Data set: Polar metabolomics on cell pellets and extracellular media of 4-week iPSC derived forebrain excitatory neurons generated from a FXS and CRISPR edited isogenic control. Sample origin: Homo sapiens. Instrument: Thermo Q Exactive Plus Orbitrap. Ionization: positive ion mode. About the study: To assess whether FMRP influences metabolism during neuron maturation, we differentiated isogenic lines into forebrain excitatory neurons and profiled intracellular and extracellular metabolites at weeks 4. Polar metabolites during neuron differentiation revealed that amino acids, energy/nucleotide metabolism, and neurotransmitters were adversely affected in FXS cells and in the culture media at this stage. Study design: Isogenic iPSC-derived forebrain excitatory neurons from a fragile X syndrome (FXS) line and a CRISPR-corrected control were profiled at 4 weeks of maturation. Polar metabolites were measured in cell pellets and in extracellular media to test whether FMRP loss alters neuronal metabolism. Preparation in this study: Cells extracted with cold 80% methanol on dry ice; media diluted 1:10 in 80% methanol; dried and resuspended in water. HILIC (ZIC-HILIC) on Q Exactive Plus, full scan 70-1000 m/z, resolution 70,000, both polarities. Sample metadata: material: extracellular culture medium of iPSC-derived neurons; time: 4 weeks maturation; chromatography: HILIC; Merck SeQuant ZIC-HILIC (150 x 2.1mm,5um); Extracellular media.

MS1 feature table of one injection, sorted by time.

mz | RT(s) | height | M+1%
123.081 | 730 | 3.6e4 | -
122.007 | 731 | 2.0e5 | -
138.068 | 731 | 1.6e5 | -
195.975 | 731 | 6.2e4 | -
221.074 | 731 | 4.9e4 | -
375.937 | 731 | 4.2e4 | -
220.206 | 731 | 3.6e4 | -
389.345 | 731 | 3.6e4 | -
160.901 | 731 | 3.4e4 | -
184.920 | 731 | 3.1e4 | -
71.061 | 731 | 2.9e4 | -
87.092 | 733 | 8.0e5 | -
137.066 | 733 | 2.0e5 | -
133.086 | 733 | 4.9e4 | -
105.070 | 733 | 4.5e4 | -
178.086 | 733 | 4.1e4 | -
284.206 | 733 | 4.0e4 | -
123.075 | 733 | 3.9e4 | -
223.154 | 733 | 3.9e4 | -
151.112 | 733 | 3.2e4 | -
186.944 | 734 | 2.0e5 | -
137.067 | 734 | 1.4e5 | -
139.075 | 734 | 7.3e4 | -
181.031 | 734 | 5.8e4 | -
212.033 | 734 | 4.7e4 | -
145.934 | 734 | 4.4e4 | -
187.098 | 734 | 4.3e4 | -
185.165 | 734 | 4.1e4 | -
116.082 | 734 | 3.6e4 | -
144.928 | 735 | 3.8e5 | -
136.112 | 735 | 5.6e4 | -
133.076 | 735 | 4.7e4 | -
158.922 | 735 | 4.5e4 | -
429.279 | 735 | 4.4e4 | -
241.180 | 735 | 4.3e4 | -
199.015 | 735 | 4.2e4 | -
200.165 | 735 | 3.9e4 | -
140.959 | 735 | 3.9e4 | -
119.061 | 735 | 3.8e4 | -
251.160 | 735 | 3.8e4 | -
142.939 | 735 | 3.7e4 | -
168.946 | 737 | 9.0e4 | -
221.017 | 737 | 4.6e4 | -
172.112 | 737 | 4.0e4 | -
126.086 | 737 | 3.9e4 | -
126.075 | 738 | 3.1e4 | -
139.018 | 740 | 7.1e5 | -
235.180 | 740 | 4.6e4 | -
221.150 | 741 | 7.2e4 | -
205.108 | 743 | 3.2e4 | -
87.045 | 744 | 5.8e4 | -
157.074 | 744 | 4.5e4 | -
113.046 | 744 | 4.4e4 | -
205.086 | 744 | 4.1e4 | -
123.081 | 746 | 5.1e4 | -
314.269 | 746 | 4.9e4 | -
153.091 | 746 | 3.8e4 | -
147.077 | 747 | 5.6e5 | -
170.081 | 747 | 5.4e5 | -
186.113 | 747 | 5.3e5 | -
155.154 | 747 | 5.3e5 | -
75.056 | 747 | 4.7e5 | -
102.067 | 747 | 4.5e5 | -
172.097 | 747 | 4.2e5 | -
130.050 | 747 | 4.1e5 | -
98.097 | 747 | 4.1e5 | -
154.098 | 747 | 3.7e5 | -
117.066 | 747 | 3.5e5 | -
157.097 | 747 | 3.2e5 | -
244.098 | 747 | 3.0e5 | -
128.082 | 747 | 2.9e5 | -
102.055 | 747 | 2.8e5 | -
89.071 | 747 | 2.6e5 | -
156.991 | 747 | 2.4e5 | -
131.082 | 747 | 2.3e5 | -
182.081 | 747 | 2.2e5 | -
99.067 | 747 | 2.0e5 | -
173.129 | 747 | 1.9e5 | -
141.077 | 747 | 1.9e5 | -
179.093 | 747 | 1.8e5 | -
108.056 | 747 | 1.8e5 | -
155.093 | 747 | 1.7e5 | -
204.123 | 747 | 1.7e5 | -
170.093 | 747 | 1.7e5 | -
168.113 | 747 | 1.6e5 | -
139.098 | 747 | 1.6e5 | -
143.118 | 747 | 1.5e5 | -
184.108 | 747 | 1.5e5 | -
126.103 | 747 | 1.4e5 | -
103.087 | 747 | 1.4e5 | -
193.109 | 747 | 1.4e5 | -
198.124 | 747 | 1.3e5 | -
181.108 | 747 | 1.3e5 | -
214.099 | 747 | 1.2e5 | -
186.124 | 747 | 1.2e5 | -
117.139 | 747 | 1.1e5 | -
157.170 | 747 | 1.1e5 | -
165.113 | 747 | 1.0e5 | -
177.113 | 747 | 1.0e5 | -
195.088 | 747 | 9.3e4 | -
